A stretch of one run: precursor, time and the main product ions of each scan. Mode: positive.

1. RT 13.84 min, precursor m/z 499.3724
| MZ | Relative intensity [%] |
| ----- | ----- |
| 499.3727 | 100 |
| 133.0233 | 23 |
| 226.9543 | 6 |
| 184.8887 | 6 |
| 497.3745 | 5 |
| 266.9630 | 5 |
| 293.2083 | 4 |
| 412.3010 | 4 |
| 338.8069 | 3 |
| 497.2674 | 3 |

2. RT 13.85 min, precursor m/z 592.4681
| MZ | Relative intensity [%] |
| ----- | ----- |
| 592.4694 | 100 |
| 590.4724 | 68 |
| 576.4387 | 64 |
| 577.4413 | 31 |
| 202.1220 | 18 |
| 590.3657 | 13 |
| 548.4039 | 11 |
| 589.4854 | 8 |
| 590.4203 | 7 |
| 589.4377 | 7 |

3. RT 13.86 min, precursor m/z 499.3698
| MZ | Relative intensity [%] |
| ----- | ----- |
| 499.3742 | 100 |
| 133.0212 | 25 |
| 226.9486 | 15 |
| 184.0823 | 8 |
| 411.3129 | 8 |
| 373.1160 | 7 |
| 217.8005 | 6 |
| 285.0321 | 6 |
| 412.3279 | 6 |
| 90.9729 | 6 |

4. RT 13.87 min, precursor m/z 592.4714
| MZ | Relative intensity [%] |
| ----- | ----- |
| 592.4723 | 100 |
| 576.4405 | 43 |
| 590.4781 | 33 |
| 577.4440 | 21 |
| 188.1021 | 6 |
| 590.4062 | 6 |
| 217.1420 | 5 |
| 216.1396 | 5 |
| 548.4119 | 4 |
| 202.1229 | 4 |

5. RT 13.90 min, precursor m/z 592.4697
| MZ | Relative intensity [%] |
| ----- | ----- |
| 592.4719 | 100 |
| 576.4407 | 60 |
| 577.4472 | 22 |
| 590.4722 | 19 |
| 202.1245 | 9 |
| 548.4059 | 7 |
| 578.4361 | 5 |
| 563.4332 | 4 |
| 589.5522 | 4 |
| 188.1059 | 4 |

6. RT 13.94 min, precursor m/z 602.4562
| MZ | Relative intensity [%] |
| ----- | ----- |
| 602.4544 | 100 |
| 322.1445 | 24 |
| 600.5518 | 13 |
| 348.1533 | 12 |
| 516.3395 | 12 |
| 599.5278 | 11 |
| 321.1330 | 10 |
| 600.4614 | 9 |
| 342.2166 | 9 |
| 353.1967 | 8 |

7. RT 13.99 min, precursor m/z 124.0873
| MZ | Relative intensity [%] |
| ----- | ----- |
| 124.0871 | 100 |
| 123.0931 | 18 |
| 123.9619 | 5 |
| 123.0770 | 4 |
| 123.0531 | 3 |
| 124.0400 | 3 |

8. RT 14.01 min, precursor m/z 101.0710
| MZ | Relative intensity [%] |
| ----- | ----- |
| 101.0707 | 100 |
| 100.0694 | 13 |
| 101.1059 | 5 |

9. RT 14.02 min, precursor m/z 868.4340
| MZ | Relative intensity [%] |
| ----- | ----- |
| 868.4256 | 100 |
| 593.2752 | 16 |
| 806.4225 | 16 |
| 622.4077 | 14 |
| 561.3996 | 12 |
| 563.3954 | 11 |
| 533.2504 | 10 |
| 625.4394 | 10 |
| 501.3726 | 9 |
| 825.4547 | 9 |

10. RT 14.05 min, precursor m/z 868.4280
| MZ | Relative intensity [%] |
| ----- | ----- |
| 868.4279 | 100 |
| 622.4180 | 36 |
| 593.2819 | 29 |
| 806.4319 | 19 |
| 562.4002 | 19 |
| 561.3867 | 18 |
| 865.5899 | 16 |
| 864.5890 | 16 |
| 668.3845 | 15 |
| 824.4526 | 14 |

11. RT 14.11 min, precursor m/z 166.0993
| MZ | Relative intensity [%] |
| ----- | ----- |
| 124.0875 | 100 |
| 166.1015 | 75 |
| 107.0636 | 32 |
| 109.0792 | 31 |
| 108.0799 | 13 |
| 125.0703 | 9 |
| 126.0454 | 6 |
| 148.0871 | 5 |

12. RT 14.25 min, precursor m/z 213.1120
| MZ | Relative intensity [%] |
| ----- | ----- |
| 181.0974 | 100 |
| 130.0872 | 78 |
| 129.0456 | 75 |
| 142.9987 | 75 |

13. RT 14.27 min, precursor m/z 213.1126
| MZ | Relative intensity [%] |
| ----- | ----- |
| 213.1101 | 100 |
| 174.0962 | 14 |
| 173.0908 | 12 |
| 86.0599 | 6 |

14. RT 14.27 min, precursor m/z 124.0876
| MZ | Relative intensity [%] |
| ----- | ----- |
| 124.0875 | 100 |
| 83.0559 | 2 |

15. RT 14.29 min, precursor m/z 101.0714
| MZ | Relative intensity [%] |
| ----- | ----- |
| 101.0709 | 100 |
| 100.1063 | 11 |
| 101.2420 | 4 |

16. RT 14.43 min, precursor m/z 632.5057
| MZ | Relative intensity [%] |
| ----- | ----- |
| 632.5045 | 100 |
| 616.4686 | 18 |
| 226.9538 | 14 |
| 350.1754 | 11 |
| 338.1738 | 6 |
| 158.9683 | 6 |
| 362.9315 | 5 |
| 151.0750 | 5 |
| 629.4955 | 5 |
| 336.7307 | 4 |

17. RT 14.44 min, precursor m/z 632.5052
| MZ | Relative intensity [%] |
| ----- | ----- |
| 632.5061 | 100 |
| 616.4758 | 17 |
| 226.9551 | 16 |
| 617.4739 | 10 |
| 629.5936 | 7 |
| 202.1248 | 7 |
| 101.0720 | 6 |
| 151.0761 | 6 |
| 310.1418 | 6 |
| 362.9296 | 5 |

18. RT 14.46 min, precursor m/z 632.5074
| MZ | Relative intensity [%] |
| ----- | ----- |
| 632.5048 | 100 |
| 226.9544 | 10 |
| 616.4744 | 9 |
| 202.1259 | 7 |
| 617.4692 | 6 |
| 366.2106 | 5 |
| 338.1798 | 4 |
| 629.5732 | 4 |
| 322.1420 | 4 |
| 191.1061 | 4 |

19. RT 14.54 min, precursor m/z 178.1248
| MZ | Relative intensity [%] |
| ----- | ----- |
| 178.1266 | 100 |
| 91.0559 | 26 |
| 143.9604 | 13 |
| 94.0629 | 10 |
| 138.1320 | 9 |
| 136.0866 | 8 |
| 150.1019 | 7 |

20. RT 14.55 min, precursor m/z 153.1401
| MZ | Relative intensity [%] |
| ----- | ----- |
| 153.1399 | 100 |
| 124.0890 | 5 |
| 112.1136 | 3 |

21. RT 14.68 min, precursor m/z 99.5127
| MZ | Relative intensity [%] |
| ----- | ----- |
| 97.0100 | 100 |
| 88.0038 | 35 |
| 98.0096 | 17 |
| 87.0042 | 6 |
| 88.1254 | 5 |
| 83.9995 | 5 |
| 89.0024 | 5 |
| 97.9549 | 4 |

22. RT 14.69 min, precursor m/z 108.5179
| MZ | Relative intensity [%] |
| ----- | ----- |
| 97.0086 | 100 |
| 87.0031 | 56 |
| 106.0170 | 39 |
| 97.9959 | 37 |
| 98.0127 | 37 |
| 96.0098 | 27 |
| 88.0053 | 18 |
| 78.9972 | 16 |
| 107.0136 | 13 |
| 99.0038 | 7 |

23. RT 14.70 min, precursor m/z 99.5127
| MZ | Relative intensity [%] |
| ----- | ----- |
| 97.0093 | 100 |
| 88.0036 | 46 |
| 78.9995 | 6 |
| 93.0021 | 6 |
| 98.0069 | 5 |
| 87.0013 | 5 |
| 96.0093 | 4 |
| 88.9983 | 3 |
| 83.9965 | 3 |
| 97.0936 | 3 |

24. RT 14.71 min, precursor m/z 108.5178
| MZ | Relative intensity [%] |
| ----- | ----- |
| 96.0099 | 100 |
| 98.0134 | 95 |
| 87.0052 | 76 |
| 97.0072 | 27 |
| 77.9968 | 25 |
| 86.1082 | 15 |
| 76.9967 | 12 |
| 95.0327 | 12 |
| 89.0629 | 10 |
| 106.0162 | 10 |

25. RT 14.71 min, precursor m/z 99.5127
| MZ | Relative intensity [%] |
| ----- | ----- |
| 97.0095 | 100 |
| 88.0051 | 76 |
| 87.0044 | 31 |
| 96.0096 | 29 |
| 98.0087 | 13 |
| 78.9992 | 6 |
| 74.9363 | 4 |
| 79.1039 | 4 |

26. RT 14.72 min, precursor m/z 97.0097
| MZ | Relative intensity [%] |
| ----- | ----- |
| 87.0033 | 100 |
| 77.0179 | 59 |
| 86.0033 | 56 |
| 95.0126 | 54 |
| 97.0061 | 54 |

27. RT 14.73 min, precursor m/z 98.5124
| MZ | Relative intensity [%] |
| ----- | ----- |
| 87.0043 | 100 |
| 96.0096 | 94 |
| 97.0106 | 25 |
| 86.0069 | 10 |

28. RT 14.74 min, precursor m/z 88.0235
| MZ | Relative intensity [%] |
| ----- | ----- |
| 86.0066 | 100 |
| 77.9999 | 52 |
| 85.0087 | 29 |
| 82.9980 | 16 |
| 77.0001 | 14 |

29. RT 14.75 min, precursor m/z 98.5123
| MZ | Relative intensity [%] |
| ----- | ----- |
| 87.0043 | 100 |
| 96.0099 | 77 |
| 86.0061 | 9 |
| 97.0082 | 9 |
| 95.0106 | 6 |
| 90.9482 | 5 |
| 77.9977 | 4 |
| 95.9875 | 3 |

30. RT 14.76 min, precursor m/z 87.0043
| MZ | Relative intensity [%] |
| ----- | ----- |
| 86.0071 | 100 |
| 87.5032 | 14 |
| 86.0608 | 7 |

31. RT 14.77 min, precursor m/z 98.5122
| MZ | Relative intensity [%] |
| ----- | ----- |
| 87.0047 | 100 |
| 96.0097 | 74 |
| 86.0067 | 8 |
| 77.9987 | 7 |
| 95.0138 | 3 |

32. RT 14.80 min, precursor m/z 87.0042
| MZ | Relative intensity [%] |
| ----- | ----- |
| 87.0051 | 100 |
| 77.0023 | 44 |

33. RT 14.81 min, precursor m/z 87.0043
| MZ | Relative intensity [%] |
| ----- | ----- |
| 86.0068 | 100 |
| 86.2365 | 13 |
| 86.9912 | 12 |
| 86.0430 | 12 |

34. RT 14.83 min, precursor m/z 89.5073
| MZ | Relative intensity [%] |
| ----- | ----- |
| 87.0043 | 100 |
| 86.0067 | 13 |
| 77.9987 | 10 |

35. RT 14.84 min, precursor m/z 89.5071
| MZ | Relative intensity [%] |
| ----- | ----- |
| 87.0043 | 100 |
| 86.0069 | 14 |
| 77.9996 | 11 |

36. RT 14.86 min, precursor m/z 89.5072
| MZ | Relative intensity [%] |
| ----- | ----- |
| 87.0043 | 100 |
| 86.0064 | 16 |
| 77.9976 | 6 |

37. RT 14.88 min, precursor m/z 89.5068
| MZ | Relative intensity [%] |
| ----- | ----- |
| 87.0041 | 100 |
| 86.0063 | 11 |
| 77.9994 | 8 |

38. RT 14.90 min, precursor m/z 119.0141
| MZ | Relative intensity [%] |
| ----- | ----- |
| 119.0155 | 100 |
| 107.0190 | 90 |
| 108.0150 | 86 |
| 117.0098 | 46 |
| 96.9386 | 44 |
| 78.9294 | 35 |
| 85.0070 | 33 |
| 102.0351 | 33 |
| 111.9670 | 33 |
| 109.8649 | 31 |

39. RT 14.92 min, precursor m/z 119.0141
| MZ | Relative intensity [%] |
| ----- | ----- |
| 87.0036 | 100 |
| 97.9520 | 83 |
| 119.0139 | 77 |
| 115.9633 | 74 |
| 100.9417 | 60 |

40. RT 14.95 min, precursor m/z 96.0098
| MZ | Relative intensity [%] |
| ----- | ----- |
| 87.0046 | 100 |
| 96.0109 | 30 |
| 86.0071 | 17 |
| 90.9489 | 6 |
| 85.0068 | 4 |
| 88.9461 | 4 |

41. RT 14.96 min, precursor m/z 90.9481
| MZ | Relative intensity [%] |
| ----- | ----- |
| 87.0047 | 100 |
| 90.9508 | 14 |
| 77.9989 | 9 |
| 81.9367 | 5 |
| 88.0200 | 3 |

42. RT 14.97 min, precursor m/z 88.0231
| MZ | Relative intensity [%] |
| ----- | ----- |
| 77.9992 | 100 |
| 86.0044 | 96 |
| 81.9363 | 79 |

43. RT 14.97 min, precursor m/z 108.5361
| MZ | Relative intensity [%] |
| ----- | ----- |
| 87.0046 | 100 |
| 96.0110 | 52 |
| 99.9486 | 30 |
| 90.9486 | 15 |
| 86.0059 | 12 |
| 77.9988 | 9 |
| 95.0126 | 9 |
| 97.9522 | 6 |
| 106.0136 | 6 |
| 97.0091 | 4 |

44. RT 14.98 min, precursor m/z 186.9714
| MZ | Relative intensity [%] |
| ----- | ----- |
| 181.9526 | 100 |
| 163.9401 | 97 |
| 117.9812 | 49 |
| 143.9611 | 44 |
| 116.9707 | 40 |
| 114.9710 | 34 |
| 161.9726 | 28 |
| 126.9646 | 25 |
| 136.9519 | 24 |
| 128.9501 | 21 |

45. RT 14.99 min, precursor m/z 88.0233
| MZ | Relative intensity [%] |
| ----- | ----- |
| 77.0014 | 100 |
| 74.9392 | 76 |
| 77.9966 | 67 |
| 86.0950 | 61 |

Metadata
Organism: Mus musculus
Instrument: maXis
Preparation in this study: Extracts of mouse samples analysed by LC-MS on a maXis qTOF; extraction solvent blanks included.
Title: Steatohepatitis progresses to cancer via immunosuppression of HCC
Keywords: HCC, NAFLD, NASH
